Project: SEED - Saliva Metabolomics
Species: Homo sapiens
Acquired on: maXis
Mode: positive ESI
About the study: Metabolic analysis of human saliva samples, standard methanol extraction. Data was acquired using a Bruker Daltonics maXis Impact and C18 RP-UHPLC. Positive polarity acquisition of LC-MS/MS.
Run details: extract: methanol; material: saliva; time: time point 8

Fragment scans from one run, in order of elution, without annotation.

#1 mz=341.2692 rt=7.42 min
MZ: 79.055,86.098,125.001,184.074,256.270,264.271,341.264
norm. int.: 6.0,15.1,34.1,100.0,5.5,71.2,7.7

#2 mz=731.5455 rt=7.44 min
MZ: 184.075,185.078,589.523,590.527,591.536
norm. int.: 100.0,4.9,31.2,11.5,8.8

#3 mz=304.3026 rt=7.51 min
MZ: 80.051,304.302
norm. int.: 21.9,100.0

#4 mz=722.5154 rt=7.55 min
MZ: 86.098,120.968,146.982,164.009,184.075,279.270,330.285,439.225,502.504,520.514,537.491,542.495,543.498,585.528,586.530,666.489,667.492,668.493,679.470,680.481,681.483,722.513
norm. int.: 5.4,8.5,20.3,17.0,36.4,8.5,4.2,5.0,4.4,4.7,4.1,100.0,23.6,34.1,7.4,87.8,22.7,4.2,14.4,8.9,4.4,15.8

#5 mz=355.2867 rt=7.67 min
MZ: 82.066,86.097,95.082,98.984,99.063,125.001,184.075,185.078,186.079,230.143,264.271,265.272,355.282
norm. int.: 4.9,5.6,6.0,6.7,5.4,27.1,100.0,31.1,9.2,5.8,70.0,53.3,6.1

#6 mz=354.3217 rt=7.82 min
MZ: 86.097,98.985,125.000,184.074,185.077,264.271,265.272,292.304
norm. int.: 9.2,4.4,19.7,100.0,6.1,54.7,15.9,5.1

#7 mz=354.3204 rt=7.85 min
MZ: 82.065,86.097,125.001,184.075,236.238,264.271,265.274
norm. int.: 7.5,5.9,29.2,100.0,4.5,72.9,14.0

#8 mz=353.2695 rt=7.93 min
MZ: 86.098,117.074,125.000,131.089,184.075,186.078,209.082,230.142,264.271,265.272,353.270
norm. int.: 7.2,5.9,15.2,5.7,100.0,5.1,4.1,5.4,53.5,7.0,4.7

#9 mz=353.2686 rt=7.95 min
MZ: 86.096,87.102,98.985,113.078,117.072,125.000,143.008,148.087,166.067,184.074,186.078,230.141,240.081,256.264,264.270,265.276,296.297,351.209
norm. int.: 16.7,4.2,10.7,4.4,5.1,38.3,4.6,6.3,5.9,100.0,4.1,11.9,4.5,7.9,70.7,16.2,13.2,4.5

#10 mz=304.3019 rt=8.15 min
MZ: 80.052,302.306,304.301
norm. int.: 18.1,5.3,100.0

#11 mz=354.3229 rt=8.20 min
MZ: 86.095,117.073,125.002,184.074,230.145,264.270,265.279,271.168
norm. int.: 5.5,14.8,14.6,100.0,5.5,59.4,12.6,6.5

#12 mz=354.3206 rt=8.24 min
MZ: 79.023,86.099,99.064,113.079,117.075,125.000,184.074,185.079,230.144,231.146,264.267,265.272
norm. int.: 4.5,11.2,5.3,6.4,12.4,20.1,100.0,5.2,6.8,4.3,47.7,10.7

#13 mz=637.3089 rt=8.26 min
MZ: 147.118,184.075,337.027,338.031,393.089,394.091,469.120,525.182,526.186,581.247,582.251,583.253,637.307
norm. int.: 10.2,9.9,39.0,5.4,45.9,7.3,8.6,39.3,10.6,100.0,35.4,6.4,28.0

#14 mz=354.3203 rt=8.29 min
MZ: 71.086,95.084,99.065,125.000,127.092,147.088,184.075,263.260,264.269
norm. int.: 5.0,4.8,7.0,18.0,4.9,4.7,100.0,5.0,32.0

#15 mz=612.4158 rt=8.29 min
MZ: 115.084,117.091,140.070,371.245,389.252,447.295,505.332,612.415
norm. int.: 2.3,2.6,2.0,3.8,7.3,4.0,3.4,100.0

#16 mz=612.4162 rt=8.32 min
MZ: 109.101,117.091,447.294,612.418
norm. int.: 2.8,3.1,3.8,100.0

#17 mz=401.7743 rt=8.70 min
MZ: 124.999,169.028,184.031,184.074,185.079,241.974,242.012,254.073,255.990,258.008,262.015,270.018,272.014,273.998,283.037,311.297
norm. int.: 6.6,4.0,4.1,100.0,5.3,5.4,9.6,4.3,6.2,10.3,4.0,7.7,4.3,4.9,12.3,5.8

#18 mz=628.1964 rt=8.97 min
MZ: 73.050,149.044,167.057,207.034,223.065,224.064,225.047,226.043,267.000,268.003,281.052,282.054,283.046,285.011,286.015,287.006,297.081,299.064,300.063,301.061,341.019,342.024,355.072,356.071,357.067,358.073,359.029,371.103,372.102,373.088,429.091
norm. int.: 4.8,10.6,4.2,6.5,60.0,8.4,28.7,6.1,19.2,6.1,18.5,9.2,4.9,29.5,7.6,6.5,7.2,36.9,19.1,4.7,8.4,8.6,100.0,33.7,20.0,5.7,22.0,17.9,6.7,4.1,6.2

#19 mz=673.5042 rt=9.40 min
MZ: 184.073,264.270,280.264,311.259,337.237,338.240,393.264,394.270,536.504,537.517,543.407,575.503,671.488,673.504
norm. int.: 3.2,1.1,1.1,1.1,8.5,2.0,4.3,1.9,3.2,1.5,0.8,0.8,4.6,100.0

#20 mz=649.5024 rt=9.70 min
MZ: 264.269,265.276,266.291,282.281,283.281,284.296,296.294,313.277,337.237,338.236,368.391,393.264,394.271,551.501,632.640,633.639,634.646,646.488,646.539,646.615,647.170,647.369,647.485,647.581,647.615,649.503
norm. int.: 5.5,2.0,1.4,5.9,1.3,3.2,1.6,1.2,16.3,2.2,3.8,7.5,2.8,2.3,8.7,5.1,2.6,2.9,1.7,12.1,1.3,1.4,23.7,4.9,6.0,100.0

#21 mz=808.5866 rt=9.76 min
MZ: 86.097,146.982,184.074,185.077,207.999,601.523,603.537,623.503,624.507,625.517,747.496,748.499,749.508,806.571,808.585
norm. int.: 4.3,27.4,100.0,5.8,34.4,7.8,7.3,19.7,9.0,7.6,17.9,7.4,4.3,26.0,16.7

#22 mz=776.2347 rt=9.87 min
MZ: 73.047,149.046,167.056,184.074,223.064,224.065,225.045,267.000,281.053,282.054,285.011,286.011,297.084,299.064,300.063,301.062,341.018,342.019,355.072,356.072,357.069,359.030,360.031,361.030,371.103,372.104,373.095,389.308,415.038,429.091,430.091,431.089,445.120,446.123
norm. int.: 5.2,7.1,5.3,17.3,29.1,5.6,8.0,9.8,19.2,5.3,19.3,5.5,9.4,38.2,11.3,4.8,15.8,5.7,100.0,35.0,17.5,31.2,10.9,4.5,31.3,12.0,4.4,5.5,5.2,22.9,9.9,5.3,8.0,5.0

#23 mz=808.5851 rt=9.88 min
MZ: 120.967,146.982,184.074,185.078,207.999,601.519,603.540,604.539,623.504,624.507,625.518,626.521,747.496,748.502,749.508,806.571,808.586
norm. int.: 5.0,20.9,100.0,7.2,52.2,6.2,10.2,5.3,17.9,8.3,9.6,4.2,11.6,5.8,4.8,22.1,15.7

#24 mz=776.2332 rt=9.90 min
MZ: 146.982,149.046,164.009,184.075,185.077,223.064,224.065,225.045,267.000,281.052,285.011,297.082,299.062,300.066,341.019,355.072,356.072,357.069,359.031,360.029,361.032,371.103,372.103,373.096,385.279,389.305,429.089,430.090,431.090,445.123,591.534,592.540,637.558,721.480,773.530,774.537
norm. int.: 9.0,6.9,8.9,100.0,5.7,23.9,5.9,5.7,7.1,16.4,22.1,7.3,33.9,12.0,9.4,94.0,27.0,21.4,27.2,9.4,5.8,27.8,10.3,5.9,9.3,30.1,18.7,8.2,6.1,7.4,23.2,10.1,6.1,6.6,5.5,12.0

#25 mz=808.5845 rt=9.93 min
MZ: 146.982,184.074,185.077,207.999,601.524,603.535,623.503,624.507,625.518,747.497,749.514,806.568,808.583
norm. int.: 19.3,100.0,6.3,47.2,5.7,12.9,17.6,6.2,8.2,11.3,6.3,22.4,16.6

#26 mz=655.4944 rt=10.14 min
MZ: 106.050,109.102,111.118,123.117,137.135,145.064,146.063,233.226,251.238,266.287,280.264,281.266,284.296,308.259,309.260,311.296,319.227,326.269,330.264,335.262,338.287,368.389,375.249,376.261,395.290,396.295,413.310,634.653,635.661,636.657,652.555,652.656,653.393,653.481,653.605,655.493
norm. int.: 2.5,2.5,1.6,2.2,1.8,3.5,1.1,2.5,2.9,3.6,8.0,1.4,5.8,10.1,1.8,1.1,4.2,4.5,2.1,1.3,1.4,2.9,3.1,1.6,3.5,2.3,1.2,11.4,8.6,1.3,1.9,1.4,1.6,2.3,1.1,100.0

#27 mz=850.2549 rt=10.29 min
MZ: 149.045,223.064,224.066,225.044,267.000,281.052,282.051,285.012,297.083,299.063,300.063,301.061,341.019,342.019,355.071,356.072,357.069,359.030,360.030,361.029,371.102,372.104,373.097,415.038,429.090,430.091,431.089,445.121,446.122
norm. int.: 5.5,21.7,5.2,7.0,7.6,14.3,4.2,14.8,8.1,27.1,7.9,4.1,14.1,4.1,100.0,35.4,21.3,26.5,8.3,4.7,39.0,13.3,6.4,4.4,23.9,9.8,6.1,10.7,4.8

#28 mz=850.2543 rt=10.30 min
MZ: 149.045,223.064,224.066,225.045,266.999,281.052,285.010,286.010,297.083,299.063,300.064,341.019,342.018,355.071,356.073,357.070,358.072,359.031,360.030,361.027,371.103,372.103,373.091,415.040,429.089,430.090,431.086,445.121,446.121
norm. int.: 4.8,25.3,4.9,5.8,7.5,16.5,14.9,4.0,8.4,30.8,8.4,15.0,4.9,100.0,35.4,21.5,4.6,26.8,7.9,6.6,33.8,12.6,7.7,4.8,22.9,11.2,5.1,9.7,4.6

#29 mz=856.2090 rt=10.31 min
MZ: 149.043,223.065,224.066,225.046,267.000,281.052,282.051,283.021,285.010,287.008,299.063,300.061,301.061,302.061,341.027,355.070,356.070,357.070,358.067,359.033,359.066,360.034,361.027,362.029,371.101,372.102,373.101,374.098,429.088,430.090,431.089,446.122,447.120,448.118,788.520,856.214
norm. int.: 4.2,11.5,4.8,5.5,4.9,5.7,5.2,6.3,8.4,9.0,14.4,11.7,5.5,4.2,6.0,34.0,29.5,45.3,20.3,11.5,5.4,7.9,10.3,4.3,10.6,11.4,13.5,5.4,7.7,11.0,9.9,4.4,4.2,4.2,4.6,100.0

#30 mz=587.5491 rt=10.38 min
MZ: 311.296,344.306,585.335,585.441,585.484,585.563,587.550
norm. int.: 6.1,2.4,4.6,3.0,8.2,3.1,100.0

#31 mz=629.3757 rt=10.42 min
MZ: 195.102,223.062,224.062,265.276,266.993,281.052,299.062,355.071,359.030,371.098,571.507,585.538,586.539,626.510,626.648,627.408,627.540,629.376
norm. int.: 2.0,4.3,1.9,1.8,1.8,2.0,2.6,5.9,3.0,1.8,1.9,13.6,4.8,2.7,1.7,2.5,7.2,100.0

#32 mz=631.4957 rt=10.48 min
MZ: 121.101,266.287,319.224,320.235,375.251,571.492,585.536,628.466,628.549,629.422,629.550,629.631,631.492
norm. int.: 4.4,7.2,20.0,4.2,8.0,5.2,5.7,5.7,5.4,4.4,29.1,6.5,100.0

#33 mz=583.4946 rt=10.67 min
MZ: 123.045,223.095,306.280,307.284,324.291,325.290,580.470,581.275,581.319,581.356,581.475,581.597,583.493
norm. int.: 1.6,1.6,32.6,3.9,5.3,1.7,1.8,1.4,1.8,1.9,3.7,1.4,100.0

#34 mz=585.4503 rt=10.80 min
MZ: 107.082,153.052,209.083,237.115,325.325,529.380,545.534,582.365,585.452
norm. int.: 4.9,4.1,5.2,5.2,4.5,6.4,4.3,5.2,100.0

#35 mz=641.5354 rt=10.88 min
MZ: 283.263,323.151,620.637,638.613,639.294,639.405,639.500,641.535
norm. int.: 1.4,1.2,2.3,1.4,1.3,1.4,15.8,100.0

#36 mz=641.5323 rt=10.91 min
MZ: 123.041,283.266,339.182,340.356,620.644,638.385,638.598,639.409,639.519,641.534
norm. int.: 4.4,9.6,3.6,3.6,6.7,3.5,5.3,6.9,10.1,100.0

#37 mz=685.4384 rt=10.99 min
MZ: 562.516,685.437
norm. int.: 0.8,100.0

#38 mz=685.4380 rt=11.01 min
MZ: 685.438
norm. int.: 100.0

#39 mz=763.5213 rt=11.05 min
MZ: 101.072,102.074,120.967,164.010,184.075,439.224,551.331,603.537,625.518,626.528,723.502
norm. int.: 100.0,7.1,6.9,35.3,17.3,5.0,5.5,18.3,19.3,4.0,8.8

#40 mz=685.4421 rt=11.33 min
MZ: 365.261,615.500,616.503,683.452,685.437
norm. int.: 11.3,11.5,5.1,4.7,100.0

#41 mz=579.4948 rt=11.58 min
MZ: 93.070,123.040,306.276,324.289,576.376,576.439,577.404,577.563,579.497
norm. int.: 2.4,3.1,3.0,2.9,2.7,7.8,3.8,3.0,100.0

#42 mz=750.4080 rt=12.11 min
MZ: 361.275,362.278,392.293,709.382,710.385,711.381,712.384
norm. int.: 27.2,5.3,7.6,100.0,49.5,53.5,19.9
